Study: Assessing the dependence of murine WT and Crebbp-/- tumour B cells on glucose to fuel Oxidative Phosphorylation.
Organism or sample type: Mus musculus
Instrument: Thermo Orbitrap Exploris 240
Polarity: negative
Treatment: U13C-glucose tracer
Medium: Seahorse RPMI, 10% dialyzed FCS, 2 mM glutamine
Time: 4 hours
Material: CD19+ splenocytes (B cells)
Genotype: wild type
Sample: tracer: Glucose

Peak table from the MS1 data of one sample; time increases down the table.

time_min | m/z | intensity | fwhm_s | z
7.35 | 124.040 | 3.8e4 | 135 | -
7.35 | 400.950 | 3.6e4 | 13 | -
7.36 | 585.125 | 5.1e5 | 14 | -
7.36 | 116.929 | 2.5e5 | 4 | -
7.36 | 79.957 | 2.5e5 | 6 | -
7.36 | 272.883 | 1.3e5 | 8 | -
7.36 | 195.906 | 9.2e4 | 7 | -
7.36 | 668.031 | 7.5e4 | 12 | -
7.36 | 712.134 | 7.2e4 | 11 | -
7.36 | 403.556 | 4.3e4 | 7 | -
7.38 | 521.033 | 4.8e5 | 13 | -
7.38 | 771.063 | 2.5e5 | 10 | -
7.38 | 401.946 | 1.3e5 | 15 | -
7.38 | 523.028 | 8.8e4 | 12 | -
7.38 | 808.118 | 3.6e4 | 6 | -
7.38 | 289.002 | 3.3e4 | 15 | -
7.39 | 316.034 | 2.7e5 | 14 | 1
7.39 | 411.984 | 8.8e4 | 14 | -
7.39 | 854.625 | 7.6e4 | 6 | 1
7.39 | 309.088 | 7.1e4 | 18 | -
7.39 | 506.218 | 6.8e4 | 21 | -
7.39 | 286.010 | 4.2e4 | 30 | -
7.39 | 435.929 | 4.1e4 | 9 | -
7.41 | 874.096 | 5.4e5 | 6 | 1
7.41 | 79.957 | 2.9e5 | 10 | -
7.41 | 896.078 | 1.4e5 | 8 | 1
7.41 | 374.037 | 1.1e5 | 9 | -
7.41 | 174.017 | 1.0e5 | 19 | -
7.41 | 811.589 | 9.9e4 | 5 | 2
7.41 | 792.118 | 6.1e4 | 5 | -
7.41 | 874.596 | 5.6e4 | 5 | -
7.41 | 378.149 | 5.6e4 | 14 | -
7.41 | 886.085 | 5.0e4 | 6 | -
7.41 | 250.021 | 4.8e4 | 9 | -
7.41 | 341.979 | 4.6e4 | 15 | -
7.41 | 225.044 | 3.3e4 | 165 | -
7.41 | 83.232 | 3.1e4 | 6 | -
7.42 | 710.139 | 3.1e5 | 12 | 1
7.42 | 106.041 | 1.4e5 | 6 | -
7.42 | 773.059 | 7.5e4 | 9 | -
